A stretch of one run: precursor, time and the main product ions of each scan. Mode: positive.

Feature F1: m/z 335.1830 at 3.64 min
pic 335.184 / 100 | pic 333.170 / 7 | pic 119.088 / 6 | pic 333.209 / 5 | pic 95.088 / 5 | pic 165.140 / 5 | pic 196.116 / 4 | pic 139.004 / 4 | pic 253.179 / 4 | pic 107.089 / 4 | pic 215.065 / 4 | pic 217.081 / 4 | pic 186.012 / 4 | pic 113.057 / 3

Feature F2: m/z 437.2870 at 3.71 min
pic 437.287 / 100 | pic 435.270 / 30 | pic 435.234 / 17 | pic 419.278 / 5 | pic 419.237 / 4 | pic 420.283 / 4 | pic 143.066 / 4 | pic 145.102 / 3 | pic 293.153 / 3 | pic 256.126 / 3 | pic 377.227 / 3 | pic 338.169 / 3 | pic 210.115 / 3 | pic 208.088 / 3

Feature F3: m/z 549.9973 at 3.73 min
pic 89.061 / 100 | pic 133.085 / 74 | pic 177.112 / 54 | pic 221.137 / 48 | pic 199.124 / 47 | pic 547.293 / 46 | pic 80.054 / 30 | pic 146.093 / 30 | pic 102.067 / 24 | pic 548.291 / 24 | pic 124.083 / 23 | pic 155.099 / 21 | pic 188.103 / 20 | pic 321.164 / 18

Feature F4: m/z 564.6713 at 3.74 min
pic 133.085 / 100 | pic 89.058 / 72 | pic 177.112 / 64 | pic 155.095 / 55 | pic 221.133 / 39 | pic 102.067 / 35 | pic 335.188 / 28 | pic 121.064 / 25 | pic 561.320 / 20 | pic 166.088 / 20 | pic 199.122 / 20 | pic 144.073 / 19 | pic 146.100 / 19 | pic 367.671 / 18

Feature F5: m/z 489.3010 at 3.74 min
pic 89.060 / 100 | pic 173.096 / 86 | pic 239.131 / 65 | pic 188.104 / 62 | pic 487.197 / 57 | pic 487.238 / 54 | pic 218.994 / 52 | pic 135.080 / 47 | pic 151.085 / 47 | pic 433.247 / 44 | pic 111.081 / 42 | pic 317.137 / 42 | pic 397.110 / 41 | pic 471.292 / 40

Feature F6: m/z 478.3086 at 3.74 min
pic 251.163 / 100 | pic 475.262 / 45 | pic 476.260 / 31 | pic 89.061 / 30 | pic 133.085 / 27 | pic 87.042 / 27 | pic 177.117 / 21 | pic 249.150 / 19 | pic 177.092 / 17 | pic 187.116 / 16 | pic 101.057 / 15 | pic 227.132 / 14 | pic 351.651 / 14 | pic 105.072 / 14

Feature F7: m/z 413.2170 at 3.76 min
pic 413.212 / 100 | pic 393.259 / 14 | pic 379.256 / 13 | pic 183.094 / 12 | pic 125.092 / 11 | pic 293.196 / 10 | pic 411.189 / 10 | pic 133.102 / 10 | pic 163.109 / 9 | pic 193.158 / 9 | pic 237.078 / 8 | pic 239.021 / 8 | pic 296.139 / 8 | pic 137.096 / 7

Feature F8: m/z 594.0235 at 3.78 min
pic 133.088 / 100 | pic 177.113 / 82 | pic 89.059 / 72 | pic 155.098 / 38 | pic 124.080 / 36 | pic 591.312 / 34 | pic 199.126 / 23 | pic 221.142 / 21 | pic 166.090 / 18 | pic 265.157 / 17 | pic 591.368 / 17 | pic 87.042 / 16 | pic 102.067 / 15 | pic 254.142 / 14

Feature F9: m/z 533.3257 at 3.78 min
pic 531.272 / 100 | pic 133.086 / 96 | pic 89.061 / 95 | pic 531.301 / 87 | pic 419.238 / 82 | pic 391.252 / 61 | pic 98.069 / 55 | pic 477.291 / 55 | pic 316.134 / 54 | pic 391.667 / 50 | pic 529.315 / 49 | pic 205.167 / 48 | pic 310.067 / 43 | pic 177.110 / 42

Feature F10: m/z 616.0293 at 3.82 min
pic 133.086 / 100 | pic 540.010 / 57 | pic 247.929 / 56 | pic 373.970 / 54 | pic 455.984 / 52 | pic 331.952 / 51 | pic 393.972 / 50 | pic 269.936 / 41 | pic 274.930 / 39 | pic 89.058 / 36 | pic 475.984 / 34 | pic 558.012 / 34 | pic 613.993 / 33 | pic 177.107 / 31

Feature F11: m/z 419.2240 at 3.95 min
pic 401.218 / 100 | pic 227.124 / 94 | pic 213.112 / 86 | pic 245.139 / 65 | pic 417.236 / 53 | pic 231.123 / 43 | pic 151.108 / 27 | pic 387.239 / 26 | pic 125.092 / 24 | pic 402.230 / 22 | pic 97.099 / 22 | pic 403.244 / 22 | pic 336.191 / 20 | pic 383.217 / 20

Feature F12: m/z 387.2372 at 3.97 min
pic 387.240 / 100 | pic 385.263 / 26 | pic 155.109 / 25 | pic 189.108 / 19 | pic 275.162 / 19 | pic 228.126 / 17 | pic 127.111 / 14 | pic 385.171 / 14 | pic 352.214 / 13 | pic 133.098 / 12 | pic 183.103 / 12 | pic 199.134 / 12 | pic 141.086 / 12 | pic 111.080 / 11

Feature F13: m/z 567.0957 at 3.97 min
pic 89.061 / 100 | pic 133.085 / 95 | pic 565.369 / 93 | pic 177.109 / 58 | pic 565.295 / 57 | pic 124.081 / 53 | pic 146.091 / 50 | pic 155.101 / 34 | pic 80.055 / 27 | pic 564.322 / 18 | pic 168.110 / 17 | pic 263.132 / 17 | pic 134.090 / 17 | pic 315.159 / 16

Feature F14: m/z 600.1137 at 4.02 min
pic 133.085 / 100 | pic 89.060 / 62 | pic 177.110 / 39 | pic 597.337 / 30 | pic 168.107 / 30 | pic 221.139 / 29 | pic 124.078 / 28 | pic 102.069 / 26 | pic 155.099 / 21 | pic 349.188 / 17 | pic 200.124 / 17 | pic 184.070 / 15 | pic 123.035 / 15 | pic 537.242 / 15

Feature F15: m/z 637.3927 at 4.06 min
pic 635.375 / 100 | pic 637.388 / 75 | pic 634.360 / 22 | pic 133.093 / 21 | pic 87.044 / 20 | pic 125.093 / 19 | pic 199.129 / 17 | pic 270.849 / 17 | pic 89.061 / 17 | pic 111.073 / 16 | pic 184.074 / 16 | pic 389.242 / 16 | pic 475.214 / 16 | pic 397.239 / 15

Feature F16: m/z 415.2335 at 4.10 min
pic 415.228 / 100 | pic 125.093 / 21 | pic 227.127 / 17 | pic 263.078 / 10 | pic 397.220 / 10 | pic 235.100 / 9 | pic 83.086 / 8 | pic 399.198 / 8 | pic 189.110 / 7 | pic 79.055 / 7 | pic 195.132 / 7 | pic 206.174 / 7 | pic 211.074 / 7 | pic 175.106 / 6

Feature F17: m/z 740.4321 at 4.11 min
pic 184.073 / 100 | pic 740.435 / 27 | pic 185.078 / 15 | pic 737.394 / 13 | pic 737.439 / 12 | pic 722.428 / 10 | pic 455.229 / 10 | pic 181.059 / 9 | pic 738.393 / 9 | pic 433.251 / 9 | pic 313.108 / 9 | pic 133.083 / 8 | pic 738.468 / 8 | pic 263.076 / 7

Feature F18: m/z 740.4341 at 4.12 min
pic 184.073 / 100 | pic 740.435 / 39 | pic 738.426 / 27 | pic 737.467 / 16 | pic 737.416 / 16 | pic 333.201 / 14 | pic 324.101 / 13 | pic 391.228 / 13 | pic 738.379 / 12 | pic 471.188 / 12 | pic 151.077 / 11 | pic 104.109 / 11 | pic 265.153 / 11 | pic 616.921 / 11

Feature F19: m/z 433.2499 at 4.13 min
pic 433.255 / 100 | pic 245.140 / 60 | pic 227.126 / 45 | pic 415.231 / 27 | pic 125.095 / 21 | pic 189.114 / 21 | pic 397.219 / 16 | pic 431.246 / 12 | pic 246.142 / 12 | pic 416.243 / 9 | pic 171.104 / 8 | pic 431.206 / 8 | pic 233.115 / 6 | pic 431.301 / 5

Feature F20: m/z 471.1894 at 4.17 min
pic 471.194 / 100 | pic 468.270 / 18 | pic 263.078 / 18 | pic 455.235 / 17 | pic 469.278 / 17 | pic 319.110 / 12 | pic 133.086 / 12 | pic 89.063 / 12 | pic 469.240 / 12 | pic 437.269 / 11 | pic 227.119 / 11 | pic 227.061 / 10 | pic 295.185 / 10 | pic 107.084 / 10

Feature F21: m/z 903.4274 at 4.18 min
pic 471.193 / 100 | pic 245.066 / 21 | pic 457.176 / 16 | pic 899.511 / 13 | pic 901.525 / 13 | pic 583.260 / 13 | pic 246.080 / 12 | pic 473.199 / 12 | pic 323.079 / 12 | pic 577.279 / 12 | pic 350.076 / 11 | pic 227.067 / 11 | pic 666.302 / 11 | pic 433.244 / 11

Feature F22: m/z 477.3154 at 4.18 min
pic 475.264 / 100 | pic 475.314 / 11 | pic 461.287 / 9 | pic 123.085 / 9 | pic 437.240 / 9 | pic 125.089 / 8 | pic 235.154 / 8 | pic 185.127 / 8 | pic 387.176 / 8 | pic 461.265 / 8 | pic 474.312 / 8 | pic 265.127 / 8 | pic 283.097 / 8 | pic 297.148 / 8

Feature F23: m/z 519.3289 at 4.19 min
pic 519.334 / 100 | pic 517.300 / 71 | pic 177.112 / 33 | pic 133.083 / 21 | pic 517.196 / 16 | pic 89.056 / 14 | pic 193.107 / 13 | pic 207.134 / 13 | pic 221.135 / 13 | pic 349.200 / 13 | pic 513.818 / 13 | pic 103.073 / 12 | pic 261.146 / 12 | pic 188.052 / 12

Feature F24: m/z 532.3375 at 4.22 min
pic 529.327 / 100 | pic 89.061 / 96 | pic 155.096 / 83 | pic 351.211 / 80 | pic 133.097 / 79 | pic 165.090 / 79 | pic 333.163 / 74 | pic 419.238 / 68 | pic 349.177 / 67 | pic 529.294 / 64 | pic 175.108 / 62 | pic 101.062 / 48 | pic 171.100 / 48 | pic 319.196 / 48

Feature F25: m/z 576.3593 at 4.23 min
pic 573.361 / 100 | pic 574.323 / 66 | pic 173.099 / 66 | pic 574.371 / 63 | pic 573.315 / 53 | pic 177.112 / 48 | pic 573.261 / 46 | pic 559.336 / 42 | pic 127.077 / 40 | pic 323.179 / 38 | pic 189.112 / 35 | pic 177.089 / 34 | pic 307.184 / 34 | pic 375.214 / 34

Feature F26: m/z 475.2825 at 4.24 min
pic 473.252 / 100 | pic 473.306 / 79 | pic 127.078 / 67 | pic 149.095 / 58 | pic 382.196 / 57 | pic 159.111 / 52 | pic 287.151 / 52 | pic 459.263 / 52 | pic 457.251 / 45 | pic 235.131 / 41 | pic 246.123 / 41 | pic 458.297 / 38 | pic 473.533 / 38 | pic 203.043 / 37

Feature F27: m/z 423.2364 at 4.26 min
pic 421.252 / 100 | pic 423.234 / 72 | pic 421.179 / 19 | pic 147.118 / 17 | pic 235.137 / 17 | pic 125.098 / 15 | pic 285.032 / 15 | pic 316.190 / 13 | pic 275.143 / 11 | pic 286.023 / 11 | pic 305.225 / 11 | pic 326.085 / 11 | pic 89.066 / 10 | pic 215.096 / 10

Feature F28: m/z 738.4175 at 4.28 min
pic 184.072 / 100 | pic 735.402 / 28 | pic 735.322 / 21 | pic 185.078 / 15 | pic 734.399 / 14 | pic 137.059 / 13 | pic 267.145 / 13 | pic 147.081 / 12 | pic 311.167 / 12 | pic 467.265 / 12 | pic 349.199 / 12 | pic 361.187 / 12 | pic 434.194 / 12 | pic 378.142 / 11

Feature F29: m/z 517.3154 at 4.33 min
pic 517.317 / 100 | pic 515.278 / 48 | pic 461.298 / 24 | pic 293.148 / 16 | pic 125.095 / 16 | pic 199.100 / 15 | pic 377.232 / 15 | pic 127.074 / 15 | pic 83.047 / 14 | pic 147.114 / 14 | pic 302.142 / 14 | pic 129.063 / 14 | pic 166.068 / 14 | pic 171.122 / 13

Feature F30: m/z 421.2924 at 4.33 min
pic 421.291 / 100 | pic 419.277 / 64 | pic 419.239 / 40 | pic 419.203 / 7 | pic 361.234 / 6 | pic 403.278 / 5 | pic 249.146 / 5 | pic 85.102 / 5 | pic 143.057 / 5 | pic 169.092 / 5 | pic 99.052 / 4 | pic 225.154 / 4 | pic 240.104 / 4 | pic 295.103 / 4
